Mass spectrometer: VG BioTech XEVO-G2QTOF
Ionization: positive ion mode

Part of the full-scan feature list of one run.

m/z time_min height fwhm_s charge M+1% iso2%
297.237 8.92 2.1e2 2 - - -
102.032 8.93 1.3e2 1 - - -
139.990 8.93 3.3e2 1 - - -
113.017 8.93 2.7e2 4 - - -
140.998 8.93 1.7e2 4 - - -
225.172 8.93 1.7e2 2 - - -
147.929 8.94 2.2e2 1 - - -
110.019 8.94 3.4e2 3 - - -
281.248 8.94 1.5e2 2 - - -
186.983 8.94 2.0e2 3 - - -
142.122 8.95 3.1e2 4 - - -
182.962 8.98 1.6e2 7 - - -
90.504 8.98 4.7e2 6 - - -
225.194 8.98 1.3e2 3 - - -
94.046 8.99 1.9e2 2 - - -
224.162 8.99 5.3e2 3 - - -
213.186 8.99 1.7e2 4 - - -
156.988 8.99 1.6e2 1 - - -
190.961 8.99 1.3e2 1 - - -
184.991 9.00 2.5e2 3 - - -
131.532 9.00 1.5e2 4 - - -
147.934 9.00 1.3e2 1 - - -
449.118 9.00 1.3e2 2 - - -
113.015 9.01 2.7e2 4 - - -
169.084 9.01 2.0e2 2 - - -
91.501 9.01 2.6e2 1 - - -
112.519 9.01 2.4e2 7 - - -
279.228 9.01 2.0e2 2 - - -
457.175 9.01 1.9e2 2 2 65 -
435.253 9.01 1.8e2 2 - - -
113.105 9.01 1.4e2 1 - - -
131.533 9.02 1.8e2 3 - - -
498.323 9.02 1.8e2 3 1 32 -
267.178 9.02 1.5e2 2 - - -
163.038 9.03 3.1e2 2 - - -
149.929 9.03 1.7e2 4 - - -
140.993 9.03 1.5e2 2 - - -
151.035 9.04 1.8e2 1 - - -
156.991 9.04 1.9e2 4 - - -
188.957 9.04 1.6e2 2 - - -
190.958 9.04 1.6e2 4 - - -
284.908 9.04 1.5e2 2 - - -
158.963 9.05 2.4e2 2 - - -
520.350 9.05 1.3e2 2 - - -
281.245 9.05 2.7e2 3 - - -
148.063 9.05 1.4e2 1 - - -
451.157 9.05 1.2e2 3 - - -
479.287 9.06 2.7e2 1 - - -
224.171 9.06 2.6e2 1 - - -
141.983 9.06 2.3e2 3 - - -
279.226 9.06 2.2e2 2 - - -
147.931 9.06 1.7e2 2 - - -
91.505 9.06 1.3e2 8 - - -
284.333 9.07 1.9e2 3 - - -
163.034 9.07 1.7e2 2 - - -
140.997 9.07 1.6e2 1 - - -
160.099 9.07 1.2e2 2 - - -
113.015 9.07 2.9e2 4 - - -
457.182 9.07 2.6e2 3 - - -
223.992 9.07 1.8e2 4 - - -
479.303 9.07 1.6e2 2 - - -
169.085 9.08 1.6e2 1 - - -
110.017 9.08 1.3e2 2 - - -
186.981 9.09 2.9e2 5 - - -
128.106 9.09 2.2e2 4 - - -
337.277 9.09 2.0e2 2 - - -
225.167 9.09 1.7e2 2 - - -
143.957 9.09 1.3e2 4 - - -
139.987 9.09 3.9e2 10 - - -
456.690 9.10 2.8e2 2 - - -
140.996 9.10 1.8e2 5 - - -
153.129 9.11 1.5e2 2 - - -
521.362 9.11 2.4e2 5 - - -
451.166 9.11 1.2e2 5 - - -
456.682 9.12 3.5e2 3 - - -
113.018 9.12 2.2e2 4 - - -
110.019 9.12 2.8e2 3 - - -
90.508 9.12 2.6e2 4 - - -
111.521 9.15 4.6e2 4 - - -
169.084 9.15 2.7e2 3 - - -
147.930 9.15 1.6e2 7 - - -
182.987 9.15 1.5e2 3 - - -
521.345 9.15 4.4e2 1 - - -
354.274 9.16 3.0e2 3 - - -
200.201 9.16 1.9e2 2 - - -
130.050 9.16 1.6e2 5 - - -
141.984 9.17 2.3e2 1 - - -
91.503 9.17 2.0e2 4 - - -
261.215 9.17 2.6e2 1 - - -
113.101 9.17 1.6e2 4 - - -
281.250 9.18 1.8e2 7 - - -
286.122 9.18 1.7e2 2 - - -
451.156 9.18 1.3e2 4 - - -
121.064 9.18 1.2e2 3 - - -
355.098 9.18 1.8e2 2 - - -
148.060 9.18 1.5e2 4 - - -
279.233 9.18 2.8e2 5 - - -
225.169 9.19 1.6e2 1 - - -
335.260 9.19 1.2e2 4 - - -
156.991 9.20 1.9e2 4 - - -
113.015 9.20 2.4e2 4 - - -
284.910 9.21 1.5e2 5 - - -
112.514 9.21 1.5e2 2 - - -
114.017 9.21 1.3e2 2 - - -
449.111 9.21 1.3e2 2 - - -
195.993 9.21 1.2e2 2 - - -
110.023 9.22 1.7e2 1 - - -
158.119 9.22 1.4e2 2 - - -
186.978 9.22 2.8e2 2 - - -
224.164 9.23 6.8e2 24 - - -
139.986 9.23 4.2e2 3 - - -
186.982 9.23 2.5e2 1 - - -
91.506 9.23 2.2e2 3 - - -
153.127 9.23 1.3e2 2 - - -
130.051 9.23 2.1e2 2 - - -
102.034 9.23 1.5e2 1 - - -
158.957 9.23 1.3e2 2 - - -
113.017 9.24 2.3e2 2 - - -
140.997 9.24 1.5e2 2 - - -
94.046 9.24 1.4e2 7 - - -
297.245 9.24 1.3e2 3 - - -
608.280 9.25 1.4e2 2 - - -
381.080 9.25 1.4e2 6 - - -
158.961 9.25 1.5e2 1 - - -
113.102 9.26 2.2e2 2 - - -
131.533 9.26 1.4e2 1 - - -
186.980 9.26 2.0e2 1 - - -
279.241 9.26 1.6e2 1 - - -
381.071 9.26 1.4e2 2 - - -
213.187 9.26 1.4e2 1 - - -
169.084 9.26 1.3e2 1 - - -
91.506 9.27 2.0e2 2 - - -
182.963 9.27 1.8e2 7 - - -
156.993 9.27 1.4e2 5 - - -
112.520 9.27 3.2e2 2 - - -
140.997 9.27 1.9e2 4 - - -
130.047 9.27 1.3e2 2 - - -
186.957 9.28 1.3e2 2 - - -
91.503 9.28 3.2e2 3 - - -
142.122 9.28 2.7e2 8 - - -
520.345 9.28 2.3e2 3 - - -
182.960 9.28 1.2e2 6 - - -
184.986 9.29 6.5e2 14 - - -
241.218 9.29 1.2e2 4 - - -
190.961 9.29 1.9e2 3 - - -
147.931 9.29 1.4e2 3 - - -
110.021 9.32 2.5e2 4 - - -
255.235 9.32 2.0e2 3 - - -
190.956 9.32 1.8e2 4 - - -
156.989 9.32 1.4e2 3 - - -
520.336 9.32 3.1e2 4 - - -
148.062 9.32 1.4e2 6 - - -
113.016 9.33 2.3e2 6 - - -
281.250 9.33 2.0e2 4 - - -
279.231 9.33 2.6e2 4 - - -
101.075 9.33 1.2e2 3 - - -
91.503 9.33 2.9e2 1 - - -
90.510 9.34 2.0e2 4 - - -
143.956 9.34 1.4e2 1 - - -
113.100 9.34 1.2e2 9 - - -
163.038 9.34 3.2e2 4 - - -
297.242 9.34 1.6e2 3 - - -
112.517 9.35 1.9e2 5 - - -
284.911 9.35 1.8e2 5 - - -
225.197 9.36 1.7e2 2 - - -
156.993 9.36 1.6e2 3 - - -
140.998 9.37 1.8e2 1 - - -
158.961 9.37 1.5e2 1 - - -
176.093 9.37 1.8e2 1 - - -
149.931 9.37 1.5e2 4 - - -
141.982 9.37 2.7e2 3 - - -
110.020 9.38 1.9e2 3 - - -
128.106 9.38 1.9e2 2 - - -
163.037 9.39 2.6e2 1 - - -
113.019 9.39 2.0e2 4 - - -
176.088 9.39 1.2e2 1 - - -
158.958 9.39 1.2e2 2 - - -
113.016 9.40 2.9e2 4 - - -
184.991 9.40 2.3e2 2 - - -
163.040 9.41 2.7e2 3 - - -
142.127 9.41 1.7e2 1 - - -
279.232 9.41 3.5e2 2 - - -
255.231 9.41 2.3e2 3 - - -
101.069 9.41 1.2e2 2 - - -
329.249 9.41 1.4e2 2 - - -
112.519 9.42 2.5e2 6 - - -
109.520 9.43 1.3e2 2 - - -
130.050 9.43 2.6e2 3 - - -
169.090 9.43 1.6e2 3 - - -
451.150 9.43 1.5e2 2 - - -
158.116 9.43 1.4e2 2 - - -
141.985 9.44 2.0e2 3 - - -
186.978 9.44 2.9e2 5 - - -
140.994 9.45 1.6e2 4 - - -
279.236 9.45 1.5e2 1 - - -
182.959 9.45 1.5e2 4 - - -
148.062 9.45 1.5e2 6 - - -
225.168 9.45 1.5e2 1 - - -
381.078 9.45 1.3e2 3 - - -
188.958 9.45 1.5e2 4 - - -
141.982 9.45 1.5e2 7 - - -
110.020 9.46 2.6e2 4 - - -
255.226 9.46 1.7e2 4 - - -
121.067 9.46 1.4e2 4 - - -
284.905 9.46 1.6e2 1 - - -
90.507 9.47 3.4e2 3 - - -
255.235 9.49 2.7e2 3 - - -
281.239 9.49 1.7e2 4 - - -
223.987 9.50 1.2e2 4 - - -
113.100 9.51 1.4e2 3 - - -
101.072 9.51 1.6e2 1 - - -
279.229 9.51 2.5e2 2 - - -
94.045 9.52 1.4e2 4 - - -
111.519 9.53 3.5e2 4 - - -
113.016 9.53 2.6e2 3 - - -
381.091 9.53 1.2e2 2 - - -
186.982 9.53 3.1e2 2 - - -
112.521 9.53 2.3e2 2 - - -
114.015 9.53 1.4e2 1 - - -
195.993 9.53 1.3e2 2 - - -
140.993 9.54 1.6e2 2 - - -
149.928 9.54 1.5e2 1 - - -
284.911 9.54 1.4e2 1 - - -
449.112 9.54 1.3e2 2 - - -
279.234 9.55 3.1e2 2 - - -
113.102 9.55 2.1e2 4 - - -
160.097 9.55 1.7e2 2 - - -
255.226 9.55 1.7e2 2 - - -
225.167 9.55 1.5e2 2 - - -
176.092 9.55 1.5e2 2 - - -
151.035 9.55 1.3e2 3 - - -
279.229 9.56 3.0e2 2 - - -
113.015 9.56 2.6e2 1 - - -
223.988 9.56 1.9e2 4 - - -
94.043 9.56 1.3e2 3 - - -
224.166 9.57 6.5e2 8 - - -
91.504 9.57 2.4e2 1 - - -
142.127 9.57 1.5e2 1 - - -
132.531 9.57 1.4e2 1 - - -
225.195 9.57 1.3e2 3 - - -
112.518 9.57 2.9e2 9 - - -
101.071 9.57 1.8e2 2 - - -
190.958 9.57 1.2e2 4 - - -
355.414 9.58 1.5e2 4 - - -
140.992 9.58 1.8e2 1 - - -
143.955 9.58 1.3e2 1 - - -
279.231 9.59 1.8e2 1 - - -
113.017 9.60 3.1e2 2 - - -
142.120 9.60 3.1e2 2 - - -
160.097 9.60 1.7e2 7 - - -
163.041 9.61 3.2e2 9 - - -
142.988 9.61 1.3e2 1 - - -
169.087 9.61 2.2e2 1 - - -
190.955 9.61 2.0e2 4 - - -
354.406 9.61 3.7e2 5 - - -
141.982 9.62 2.7e2 2 - - -
113.101 9.62 1.8e2 3 - - -
171.150 9.63 1.3e2 3 - - -
156.990 9.63 2.2e2 5 - - -
188.958 9.64 1.7e2 5 - - -
94.044 9.64 1.6e2 2 - - -
142.117 9.67 1.5e2 3 - - -
226.183 9.67 1.5e2 4 - - -
142.124 9.67 3.6e2 3 - - -
111.524 9.67 3.4e2 1 - - -
186.981 9.67 2.9e2 3 - - -
131.533 9.67 1.7e2 7 - - -
182.961 9.67 1.4e2 3 - - -
297.246 9.68 1.4e2 4 - - -
125.095 9.68 1.3e2 4 - - -
140.996 9.69 2.5e2 6 - - -
227.201 9.69 1.7e2 1 - - -
113.019 9.69 1.3e2 1 - - -
186.976 9.69 1.2e2 2 - - -
149.930 9.70 1.6e2 4 - - -
169.084 9.71 2.4e2 2 - - -
147.932 9.71 2.0e2 2 - - -
139.988 9.71 6.0e2 5 - - -
176.087 9.71 1.6e2 1 - - -
143.959 9.71 1.3e2 3 - - -
281.245 9.72 1.6e2 2 - - -
156.986 9.72 1.3e2 4 - - -
102.034 9.73 1.2e2 2 - - -
279.233 9.73 2.8e2 5 - - -
142.121 9.73 2.6e2 3 - - -
130.048 9.73 2.3e2 2 - - -
226.182 9.73 1.4e2 2 - - -
279.226 9.74 1.8e2 2 - - -
182.962 9.74 1.8e2 1 - - -
169.087 9.74 1.7e2 3 - - -
225.198 9.74 1.7e2 4 - - -
132.529 9.74 1.5e2 1 - - -
283.263 9.74 1.2e2 2 - - -
186.981 9.75 3.3e2 3 - - -
195.993 9.75 1.3e2 9 - - -
190.959 9.75 1.6e2 1 - - -
255.234 9.75 2.3e2 2 - - -
131.530 9.75 1.4e2 2 - - -
255.231 9.76 3.6e2 2 - - -
158.959 9.76 1.4e2 2 - - -
169.083 9.76 1.2e2 2 - - -
112.518 9.77 2.7e2 5 - - -
160.095 9.77 1.9e2 2 - - -
91.503 9.77 2.8e2 3 - - -
281.246 9.77 1.5e2 1 - - -
90.508 9.78 3.7e2 4 - - -
182.964 9.78 2.1e2 1 - - -
283.256 9.78 1.2e2 2 - - -
140.992 9.78 2.3e2 5 - - -
147.930 9.78 1.5e2 4 - - -
131.535 9.79 2.0e2 3 - - -
186.978 9.79 1.9e2 2 - - -
190.955 9.79 1.6e2 3 - - -
223.994 9.79 1.3e2 3 - - -
255.226 9.79 3.5e2 2 - - -
225.168 9.79 1.6e2 5 - - -
110.019 9.79 2.1e2 1 - - -
283.261 9.79 1.6e2 1 - - -
399.255 9.80 1.8e2 2 - - -
148.060 9.80 1.5e2 1 - - -
224.162 9.81 6.1e2 3 - - -
113.100 9.81 1.5e2 3 - - -
142.122 9.81 2.8e2 2 - - -
130.050 9.81 1.8e2 5 - - -
158.958 9.82 1.4e2 5 - - -
182.962 9.82 1.3e2 3 - - -
94.043 9.84 1.8e2 2 - - -
184.983 9.85 5.6e2 4 - - -
151.034 9.85 1.8e2 3 - - -
190.959 9.85 1.6e2 4 - - -
163.037 9.85 3.8e2 2 - - -
284.909 9.85 1.6e2 4 - - -
188.954 9.85 1.4e2 2 - - -
156.988 9.85 2.1e2 3 - - -
128.107 9.86 2.1e2 5 - - -
143.957 9.86 1.6e2 2 - - -
113.016 9.87 4.2e2 5 - - -
141.981 9.87 2.5e2 1 - - -
190.955 9.87 1.7e2 1 - - -
335.194 9.87 1.2e2 2 - - -
281.254 9.88 2.6e2 2 - - -
279.239 9.88 1.6e2 4 - - -
283.255 9.88 1.3e2 4 - - -
176.090 9.88 1.8e2 2 - - -
226.185 9.88 1.4e2 4 - - -
84.082 9.88 1.4e2 2 - - -
186.981 9.89 3.4e2 7 - - -
160.097 9.89 2.3e2 4 - - -
283.263 9.89 1.9e2 4 - - -
169.089 9.89 1.5e2 4 - - -
90.508 9.89 5.0e2 2 - - -
255.229 9.90 3.1e2 2 - - -
112.519 9.90 2.9e2 1 - - -
297.243 9.90 1.7e2 3 - - -
111.521 9.91 5.2e2 3 - - -
223.991 9.91 2.2e2 2 - - -
141.981 9.91 1.5e2 2 - - -
223.987 9.92 2.3e2 2 - - -
156.990 9.92 1.9e2 5 - - -
171.148 9.92 1.4e2 2 - - -
147.932 9.92 1.2e2 3 - - -
131.530 9.93 2.5e2 2 - - -
160.982 9.93 1.5e2 3 - - -
188.957 9.93 1.6e2 4 - - -
141.001 9.93 1.9e2 2 - - -
114.017 9.94 1.4e2 2 - - -
128.105 9.94 1.3e2 3 - - -
224.165 9.95 7.0e2 16 - - -
297.239 9.95 1.5e2 3 - - -
141.978 9.95 1.7e2 2 - - -
223.983 9.95 1.3e2 1 - - -
279.241 9.95 1.4e2 2 - - -
190.953 9.96 1.4e2 2 - - -
223.991 9.96 1.9e2 5 - - -
186.987 9.96 1.4e2 4 - - -
281.243 9.97 1.4e2 2 - - -
163.033 9.97 3.0e2 4 - - -
110.021 9.97 1.5e2 3 - - -
111.522 9.98 4.4e2 3 - - -
158.962 9.98 1.8e2 4 - - -
169.085 9.98 1.2e2 5 - - -
169.080 9.98 1.3e2 4 - - -
281.248 9.99 2.5e2 1 - - -
160.983 9.99 1.6e2 3 - - -
147.933 9.99 1.4e2 5 - - -
673.213 10.01 2.3e2 2 - - -
225.196 10.01 2.0e2 4 - - -
160.096 10.01 1.9e2 2 - - -
381.081 10.01 1.5e2 6 - - -
142.085 10.01 1.2e2 2 - - -
176.093 10.02 2.0e2 4 - - -
657.216 10.02 2.4e2 1 - - -
110.019 10.03 2.1e2 4 - - -
151.036 10.03 1.4e2 7 - - -
156.995 10.03 1.4e2 3 - - -
113.016 10.03 3.1e2 6 - - -
225.200 10.03 1.9e2 2 - - -
657.226 10.03 1.7e2 3 - - -
186.977 10.03 3.0e2 4 - - -
147.929 10.03 1.6e2 5 - - -
